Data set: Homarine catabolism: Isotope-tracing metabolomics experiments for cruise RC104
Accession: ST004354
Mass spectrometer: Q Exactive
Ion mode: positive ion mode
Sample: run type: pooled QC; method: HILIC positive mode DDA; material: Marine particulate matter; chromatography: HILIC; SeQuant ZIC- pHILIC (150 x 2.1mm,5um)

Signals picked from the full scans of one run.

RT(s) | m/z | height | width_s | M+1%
1335 | 112.0872 | 8.7e3 | 13 | -
1335 | 112.0508 | 8.5e3 | 26 | -
1335 | 102.0665 | 8.0e3 | 25 | -
1337 | 123.3941 | 1.6e4 | 13 | -
1337 | 95.0859 | 1.2e4 | 48 | -
1337 | 89.0602 | 1.1e4 | 22 | -
1337 | 151.1310 | 1.1e4 | 41 | -
1337 | 229.1989 | 9.1e3 | 38 | -
1337 | 88.1126 | 8.3e3 | 34 | -
1337 | 191.9570 | 7.8e3 | 34 | -
1338 | 60.0644 | 8.0e3 | 21 | -
1338 | 257.1526 | 8.0e3 | 50 | -
1340 | 123.0151 | 1.1e4 | 14 | -
1340 | 222.9523 | 1.1e4 | 78 | -
1341 | 142.0480 | 2.0e4 | 34 | -
1341 | 158.1539 | 1.1e4 | 89 | -
1342 | 301.9517 | 7.8e3 | 16 | -
1344 | 253.9646 | 2.6e4 | 421 | -
1344 | 454.9604 | 1.4e4 | 17 | -
1347 | 123.3941 | 1.5e4 | 14 | -
1347 | 524.8963 | 1.3e4 | 59 | -
1347 | 256.2632 | 1.0e4 | 35 | -
1348 | 289.9581 | 8.7e3 | 14 | -
1349 | 150.0266 | 1.1e4 | 72 | -
1349 | 180.9975 | 7.7e3 | 11 | -
1351 | 163.5244 | 8.7e3 | 31 | -
1352 | 199.9960 | 1.0e4 | 28 | -
1352 | 178.0824 | 9.6e3 | 41 | -
1353 | 117.1024 | 9.1e3 | 21 | -
1355 | 192.9539 | 9.5e3 | 59 | -
1355 | 254.9986 | 8.5e3 | 55 | -
1356 | 390.9391 | 9.4e3 | 21 | -
1356 | 230.0843 | 8.7e3 | 20 | -
1356 | 241.0226 | 8.5e3 | 28 | -
1356 | 179.0637 | 8.1e3 | 14 | -
1356 | 181.1626 | 7.9e3 | 11 | -
1358 | 105.0743 | 9.5e3 | 28 | -
1358 | 124.0968 | 8.1e3 | 25 | -
1358 | 111.5410 | 7.9e3 | 11 | -
1359 | 178.0139 | 9.4e3 | 41 | -
1359 | 123.0172 | 8.7e3 | 21 | -
1359 | 86.0799 | 7.9e3 | 25 | -
1360 | 102.5358 | 1.7e4 | 40 | -
1360 | 186.9439 | 9.9e3 | 90 | -
1360 | 642.8871 | 7.9e3 | 13 | -
1362 | 245.0197 | 1.0e4 | 86 | -
1362 | 242.9956 | 8.2e3 | 14 | -
1363 | 122.0715 | 8.1e3 | 13 | -
1365 | 210.0582 | 1.8e4 | 35 | -
1365 | 169.0470 | 1.4e4 | 13 | -
1365 | 394.0064 | 1.0e4 | 65 | -
1365 | 142.1226 | 9.1e3 | 26 | -
1366 | 112.0872 | 9.1e3 | 17 | -
1368 | 236.0738 | 1.9e4 | 47 | -
1368 | 102.0133 | 1.5e4 | 30 | -
1368 | 295.9777 | 1.0e4 | 20 | -
1368 | 214.9021 | 1.0e4 | 31 | -
1368 | 89.0602 | 9.9e3 | 31 | -
1368 | 156.0766 | 9.5e3 | 44 | -
1368 | 164.6118 | 9.0e3 | 31 | -
1369 | 370.9905 | 9.2e3 | 27 | -
1369 | 409.9838 | 8.7e3 | 7 | -
1369 | 224.9872 | 8.1e3 | 11 | -
1370 | 156.9825 | 3.0e4 | 25 | -
1370 | 315.9987 | 1.5e4 | 11 | -
1370 | 145.0187 | 9.1e3 | 20 | -
1372 | 142.0480 | 3.0e4 | 21 | -
1372 | 178.0824 | 1.0e4 | 35 | -
1373 | 270.0107 | 3.3e4 | 72 | -
1373 | 287.0206 | 7.9e3 | 11 | -
1373 | 153.0328 | 7.5e3 | 13 | -
1375 | 232.1137 | 8.6e3 | 86 | -
1375 | 253.9612 | 8.0e3 | 11 | -
1376 | 280.0018 | 1.2e4 | 82 | -
1378 | 159.0303 | 2.5e4 | 120 | -
1378 | 144.0428 | 9.4e3 | 27 | -
1378 | 260.9970 | 8.8e3 | 23 | -
1379 | 198.0008 | 8.5e3 | 31 | -
1380 | 83.0380 | 4.9e4 | 30 | -
1380 | 178.0139 | 1.1e4 | 58 | -
1380 | 199.1692 | 1.1e4 | 194 | -
1380 | 329.9789 | 8.3e3 | 13 | -
1380 | 109.1015 | 7.7e3 | 7 | -
1382 | 184.0292 | 3.7e4 | 448 | -
1382 | 649.8813 | 1.4e4 | 34 | -
1382 | 500.9475 | 1.2e4 | 41 | -
1382 | 97.0400 | 1.1e4 | 24 | -
1382 | 262.0493 | 7.7e3 | 27 | -
1383 | 123.3940 | 2.5e4 | 31 | -
1383 | 122.6882 | 2.4e4 | 24 | -
1383 | 126.0349 | 1.9e4 | 50 | -
1383 | 497.9180 | 1.4e4 | 55 | -
1383 | 253.9522 | 1.1e4 | 48 | -
1384 | 185.0259 | 2.6e4 | 16 | -
1384 | 183.0323 | 2.2e4 | 69 | -
1384 | 243.0162 | 1.7e4 | 59 | -
1384 | 123.0653 | 1.6e4 | 31 | -
1384 | 353.9807 | 1.2e4 | 87 | -
1384 | 605.8913 | 1.1e4 | 7 | -
1384 | 181.9941 | 1.1e4 | 16 | -
